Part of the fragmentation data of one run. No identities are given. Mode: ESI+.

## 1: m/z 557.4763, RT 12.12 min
[
mz:78.066 ab:28
mz:111.118 ab:37
mz:137.138 ab:31
mz:140.121 ab:31
mz:143.089 ab:31
mz:149.135 ab:55
mz:164.157 ab:28
mz:175.146 ab:28
mz:177.161 ab:35
mz:183.211 ab:31
mz:196.146 ab:28
mz:382.367 ab:32
mz:405.393 ab:40
mz:419.433 ab:62
mz:437.436 ab:100
mz:438.434 ab:48
mz:519.488 ab:49
mz:521.437 ab:43
mz:522.454 ab:28
mz:540.484 ab:37
mz:555.442 ab:51
mz:555.858 ab:28
]

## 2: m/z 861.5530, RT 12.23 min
[
mz:83.049 ab:11
mz:163.111 ab:100
mz:184.074 ab:31
mz:205.121 ab:14
mz:219.174 ab:21
mz:267.124 ab:11
mz:415.176 ab:97
mz:416.184 ab:11
mz:471.238 ab:82
mz:472.238 ab:15
mz:527.304 ab:76
mz:528.305 ab:26
mz:581.242 ab:10
mz:619.286 ab:10
mz:637.302 ab:32
mz:638.298 ab:11
mz:639.293 ab:10
mz:675.359 ab:19
mz:693.357 ab:18
mz:694.367 ab:11
mz:731.417 ab:20
mz:749.420 ab:15
]

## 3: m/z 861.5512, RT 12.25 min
[
mz:86.097 ab:17
mz:149.064 ab:22
mz:163.110 ab:31
mz:184.074 ab:100
mz:185.078 ab:11
mz:219.178 ab:9
mz:262.049 ab:11
mz:305.976 ab:12
mz:415.174 ab:41
mz:416.184 ab:10
mz:471.238 ab:14
mz:527.301 ab:56
mz:563.228 ab:11
mz:601.509 ab:9
mz:637.306 ab:17
mz:639.328 ab:9
mz:677.351 ab:10
mz:693.369 ab:16
mz:731.506 ab:12
mz:749.424 ab:11
mz:858.195 ab:17
mz:858.591 ab:9
]

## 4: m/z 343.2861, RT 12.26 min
[
mz:81.070 ab:6
mz:83.085 ab:4
mz:85.098 ab:4
mz:86.099 ab:3
mz:95.086 ab:3
mz:123.120 ab:5
mz:165.126 ab:4
mz:173.030 ab:4
mz:183.931 ab:3
mz:184.075 ab:100
mz:185.077 ab:8
mz:236.240 ab:6
mz:239.244 ab:3
mz:256.256 ab:8
mz:264.269 ab:53
mz:265.272 ab:5
mz:285.081 ab:4
mz:300.198 ab:3
mz:309.279 ab:3
mz:327.290 ab:4
mz:341.272 ab:3
mz:343.283 ab:26
]

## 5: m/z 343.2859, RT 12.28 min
[
mz:83.085 ab:3
mz:86.095 ab:5
mz:95.088 ab:5
mz:121.037 ab:3
mz:121.107 ab:3
mz:135.119 ab:4
mz:137.133 ab:3
mz:163.090 ab:3
mz:171.145 ab:4
mz:184.074 ab:100
mz:185.077 ab:5
mz:210.155 ab:3
mz:221.232 ab:3
mz:236.239 ab:2
mz:239.240 ab:6
mz:256.267 ab:11
mz:257.258 ab:3
mz:264.268 ab:61
mz:265.271 ab:10
mz:266.270 ab:5
mz:341.066 ab:3
mz:343.285 ab:22
]

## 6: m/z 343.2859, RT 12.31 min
[
mz:85.100 ab:2
mz:86.096 ab:5
mz:95.084 ab:3
mz:109.100 ab:3
mz:124.999 ab:9
mz:184.074 ab:100
mz:185.077 ab:6
mz:236.237 ab:5
mz:239.238 ab:4
mz:256.262 ab:5
mz:264.270 ab:61
mz:265.274 ab:8
mz:343.288 ab:13
]

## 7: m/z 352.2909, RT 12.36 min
[
mz:82.066 ab:2
mz:86.096 ab:3
mz:124.999 ab:9
mz:184.073 ab:100
mz:185.075 ab:9
mz:236.235 ab:5
mz:256.264 ab:4
mz:264.269 ab:57
mz:265.272 ab:12
mz:343.289 ab:5
]

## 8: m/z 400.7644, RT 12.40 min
[
mz:86.095 ab:8
mz:125.001 ab:11
mz:184.072 ab:100
mz:186.076 ab:5
mz:234.084 ab:5
mz:261.115 ab:5
mz:280.137 ab:7
mz:293.149 ab:7
mz:294.159 ab:25
mz:302.163 ab:7
mz:371.244 ab:11
mz:371.751 ab:11
mz:372.245 ab:10
mz:380.252 ab:41
mz:380.749 ab:16
mz:381.250 ab:13
mz:389.256 ab:76
mz:389.756 ab:38
mz:390.257 ab:25
mz:390.759 ab:23
mz:391.258 ab:8
mz:399.258 ab:5
]

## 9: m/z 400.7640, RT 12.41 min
[
mz:124.999 ab:15
mz:184.035 ab:7
mz:184.074 ab:100
mz:185.076 ab:13
mz:208.030 ab:7
mz:258.001 ab:7
mz:264.271 ab:6
mz:274.987 ab:6
mz:293.151 ab:7
mz:294.160 ab:8
mz:302.160 ab:8
mz:371.245 ab:41
mz:371.748 ab:21
mz:372.241 ab:8
mz:380.255 ab:29
mz:381.245 ab:8
mz:381.749 ab:13
mz:389.255 ab:84
mz:389.757 ab:41
mz:390.250 ab:40
mz:390.761 ab:7
mz:391.752 ab:7
]

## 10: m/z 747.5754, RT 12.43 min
[
mz:86.095 ab:2
mz:124.999 ab:8
mz:184.073 ab:100
mz:185.077 ab:9
mz:186.077 ab:3
mz:603.536 ab:4
mz:743.577 ab:5
mz:744.587 ab:14
mz:745.585 ab:4
mz:747.577 ab:5
]

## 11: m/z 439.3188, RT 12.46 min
[
mz:98.068 ab:3
mz:122.106 ab:3
mz:124.999 ab:3
mz:140.994 ab:2
mz:151.150 ab:3
mz:172.994 ab:3
mz:173.020 ab:42
mz:174.024 ab:5
mz:184.075 ab:9
mz:184.986 ab:3
mz:191.034 ab:3
mz:210.150 ab:3
mz:276.260 ab:3
mz:291.157 ab:3
mz:305.109 ab:3
mz:391.153 ab:3
mz:419.392 ab:7
mz:420.386 ab:3
mz:432.762 ab:2
mz:437.221 ab:6
mz:437.398 ab:5
mz:439.318 ab:100
]

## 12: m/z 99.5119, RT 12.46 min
[
mz:78.997 ab:13
mz:79.996 ab:12
mz:88.005 ab:26
mz:89.001 ab:10
mz:97.009 ab:100
mz:98.006 ab:45
]

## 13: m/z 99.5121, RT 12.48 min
[
mz:78.999 ab:5
mz:83.993 ab:8
mz:88.004 ab:84
mz:88.907 ab:5
mz:88.999 ab:7
mz:92.949 ab:10
mz:97.009 ab:100
mz:98.008 ab:27
]

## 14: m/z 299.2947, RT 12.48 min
[
mz:83.084 ab:4
mz:85.102 ab:5
mz:93.069 ab:3
mz:97.103 ab:6
mz:103.073 ab:3
mz:111.118 ab:3
mz:132.107 ab:3
mz:133.073 ab:4
mz:135.116 ab:3
mz:146.101 ab:5
mz:153.132 ab:3
mz:174.159 ab:5
mz:181.156 ab:4
mz:183.138 ab:3
mz:187.161 ab:4
mz:187.209 ab:3
mz:193.160 ab:5
mz:243.232 ab:4
mz:245.229 ab:3
mz:253.204 ab:3
mz:256.122 ab:4
mz:299.296 ab:100
]

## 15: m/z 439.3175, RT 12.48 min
[
mz:85.069 ab:4
mz:100.014 ab:3
mz:100.110 ab:3
mz:110.101 ab:4
mz:149.027 ab:4
mz:163.018 ab:4
mz:173.021 ab:56
mz:184.074 ab:15
mz:192.035 ab:5
mz:201.000 ab:3
mz:209.925 ab:5
mz:228.940 ab:3
mz:229.051 ab:4
mz:243.048 ab:3
mz:265.074 ab:3
mz:267.089 ab:4
mz:337.153 ab:4
mz:365.261 ab:4
mz:419.392 ab:5
mz:437.236 ab:5
mz:437.395 ab:5
mz:439.320 ab:100
]

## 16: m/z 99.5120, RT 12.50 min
[
mz:76.924 ab:5
mz:78.996 ab:16
mz:81.055 ab:16
mz:87.937 ab:7
mz:88.004 ab:100
mz:88.061 ab:12
mz:88.109 ab:13
mz:89.000 ab:15
mz:97.009 ab:90
mz:98.007 ab:30
]

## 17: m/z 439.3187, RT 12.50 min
[
mz:109.099 ab:10
mz:111.117 ab:7
mz:122.978 ab:7
mz:137.054 ab:7
mz:153.163 ab:8
mz:156.976 ab:8
mz:173.021 ab:42
mz:174.021 ab:18
mz:175.021 ab:7
mz:184.075 ab:30
mz:185.044 ab:9
mz:186.931 ab:9
mz:189.006 ab:8
mz:191.032 ab:7
mz:204.027 ab:10
mz:230.061 ab:11
mz:233.088 ab:9
mz:233.135 ab:7
mz:248.134 ab:7
mz:267.120 ab:10
mz:375.199 ab:8
mz:439.316 ab:100
]

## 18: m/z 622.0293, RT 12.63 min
[
mz:176.986 ab:3
mz:186.961 ab:3
mz:247.925 ab:4
mz:249.904 ab:3
mz:274.929 ab:6
mz:289.935 ab:9
mz:339.255 ab:8
mz:348.077 ab:3
mz:366.134 ab:3
mz:393.937 ab:4
mz:413.964 ab:3
mz:414.971 ab:4
mz:475.995 ab:7
mz:477.980 ab:4
mz:478.337 ab:4
mz:540.010 ab:12
mz:558.018 ab:4
mz:586.510 ab:3
mz:619.492 ab:34
mz:620.451 ab:4
mz:620.496 ab:11
mz:622.027 ab:100
]

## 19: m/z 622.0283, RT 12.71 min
[
mz:97.074 ab:4
mz:166.881 ab:3
mz:167.181 ab:4
mz:184.071 ab:5
mz:208.211 ab:3
mz:228.915 ab:6
mz:267.945 ab:4
mz:269.933 ab:4
mz:289.941 ab:8
mz:331.957 ab:4
mz:351.961 ab:3
mz:375.215 ab:4
mz:391.975 ab:5
mz:393.969 ab:4
mz:415.969 ab:4
mz:455.993 ab:5
mz:475.986 ab:4
mz:540.012 ab:17
mz:558.035 ab:4
mz:620.380 ab:4
mz:620.484 ab:9
mz:622.032 ab:100
]

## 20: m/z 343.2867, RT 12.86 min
[
mz:96.080 ab:9
mz:124.999 ab:15
mz:133.092 ab:6
mz:150.133 ab:9
mz:184.074 ab:100
mz:185.080 ab:7
mz:194.886 ab:9
mz:204.132 ab:11
mz:209.076 ab:12
mz:236.234 ab:27
mz:237.228 ab:9
mz:256.266 ab:8
mz:262.148 ab:8
mz:264.229 ab:6
mz:264.271 ab:69
mz:265.269 ab:9
mz:292.981 ab:7
mz:299.085 ab:7
mz:340.878 ab:9
mz:341.088 ab:8
mz:341.252 ab:7
mz:341.286 ab:7
]

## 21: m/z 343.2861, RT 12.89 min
[
mz:85.064 ab:8
mz:86.095 ab:5
mz:97.026 ab:6
mz:124.997 ab:9
mz:135.121 ab:5
mz:172.203 ab:8
mz:184.073 ab:100
mz:213.145 ab:5
mz:253.109 ab:6
mz:264.215 ab:4
mz:264.272 ab:51
mz:265.274 ab:9
mz:283.166 ab:8
mz:299.109 ab:10
mz:324.193 ab:7
mz:341.183 ab:10
mz:341.264 ab:5
mz:343.290 ab:21
]

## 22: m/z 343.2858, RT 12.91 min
[
mz:79.057 ab:10
mz:82.063 ab:9
mz:97.028 ab:7
mz:125.000 ab:5
mz:131.089 ab:8
mz:147.099 ab:7
mz:158.065 ab:8
mz:184.073 ab:100
mz:185.071 ab:7
mz:190.005 ab:6
mz:191.020 ab:7
mz:233.117 ab:8
mz:236.238 ab:7
mz:259.153 ab:6
mz:263.238 ab:7
mz:264.271 ab:37
mz:265.278 ab:14
mz:273.104 ab:7
mz:292.166 ab:7
mz:300.087 ab:5
mz:341.269 ab:12
mz:343.283 ab:7
]

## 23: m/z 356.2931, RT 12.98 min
[
mz:85.102 ab:10
mz:86.097 ab:9
mz:99.078 ab:10
mz:115.077 ab:11
mz:124.999 ab:10
mz:137.132 ab:10
mz:155.054 ab:10
mz:158.986 ab:16
mz:168.038 ab:17
mz:184.075 ab:100
mz:185.077 ab:24
mz:192.937 ab:9
mz:209.009 ab:13
mz:255.102 ab:15
mz:257.171 ab:6
mz:262.253 ab:82
mz:263.255 ab:13
mz:284.289 ab:8
mz:290.088 ab:8
mz:318.237 ab:9
mz:354.192 ab:8
mz:356.298 ab:21
]

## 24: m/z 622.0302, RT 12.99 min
[
mz:187.008 ab:6
mz:187.965 ab:6
mz:218.969 ab:7
mz:227.929 ab:11
mz:229.916 ab:8
mz:232.922 ab:7
mz:247.930 ab:6
mz:291.945 ab:7
mz:311.950 ab:8
mz:349.962 ab:6
mz:351.953 ab:8
mz:371.973 ab:5
mz:413.977 ab:10
mz:415.964 ab:7
mz:475.988 ab:7
mz:477.987 ab:8
mz:540.002 ab:13
mz:618.550 ab:5
mz:618.585 ab:5
mz:619.412 ab:10
mz:620.429 ab:8
mz:622.029 ab:100
]

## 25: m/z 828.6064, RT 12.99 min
[
mz:86.096 ab:3
mz:125.000 ab:5
mz:146.981 ab:6
mz:184.073 ab:100
mz:185.075 ab:5
mz:645.485 ab:2
mz:649.515 ab:3
mz:808.587 ab:5
mz:809.600 ab:2
mz:810.603 ab:11
mz:811.604 ab:5
]

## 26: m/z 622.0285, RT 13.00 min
[
mz:118.998 ab:4
mz:123.116 ab:3
mz:130.045 ab:4
mz:167.941 ab:3
mz:267.935 ab:4
mz:287.942 ab:4
mz:288.909 ab:4
mz:291.096 ab:4
mz:311.948 ab:3
mz:331.005 ab:3
mz:343.228 ab:3
mz:348.169 ab:4
mz:356.956 ab:3
mz:393.971 ab:5
mz:413.978 ab:5
mz:477.989 ab:10
mz:539.986 ab:4
mz:558.015 ab:3
mz:619.402 ab:3
mz:619.497 ab:4
mz:620.429 ab:7
mz:622.032 ab:100
]

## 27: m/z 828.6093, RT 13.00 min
[
mz:86.096 ab:8
mz:124.999 ab:9
mz:146.981 ab:12
mz:184.073 ab:100
mz:185.075 ab:4
mz:645.483 ab:4
mz:649.519 ab:10
mz:808.584 ab:4
mz:810.596 ab:6
]

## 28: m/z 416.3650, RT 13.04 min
[
mz:83.086 ab:2
mz:111.047 ab:2
mz:123.079 ab:4
mz:135.081 ab:2
mz:150.065 ab:11
mz:151.075 ab:75
mz:152.081 ab:5
mz:153.087 ab:2
mz:163.113 ab:2
mz:177.089 ab:5
mz:191.108 ab:16
mz:192.111 ab:3
mz:205.122 ab:3
mz:317.175 ab:2
mz:416.367 ab:100
]

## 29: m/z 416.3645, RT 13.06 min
[
mz:101.064 ab:3
mz:135.079 ab:3
mz:142.068 ab:2
mz:150.067 ab:16
mz:151.075 ab:61
mz:152.077 ab:15
mz:163.002 ab:2
mz:164.083 ab:3
mz:165.092 ab:3
mz:167.012 ab:2
mz:174.989 ab:2
mz:177.091 ab:8
mz:185.789 ab:2
mz:191.006 ab:3
mz:191.039 ab:3
mz:191.106 ab:13
mz:192.111 ab:6
mz:193.106 ab:2
mz:205.123 ab:4
mz:267.053 ab:2
mz:401.336 ab:2
mz:416.367 ab:100
]

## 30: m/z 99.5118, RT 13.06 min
[
mz:79.001 ab:26
mz:79.997 ab:14
mz:81.058 ab:9
mz:83.999 ab:15
mz:88.004 ab:40
mz:92.946 ab:10
mz:93.004 ab:10
mz:97.009 ab:100
mz:97.998 ab:12
]

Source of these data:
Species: Homo sapiens
MS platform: maXis 4G
Preparation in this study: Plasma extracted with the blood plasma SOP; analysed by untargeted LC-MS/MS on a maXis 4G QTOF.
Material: blood plasma
Clinical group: liver cirrhosis
Study: Nobel twin study blood plasma
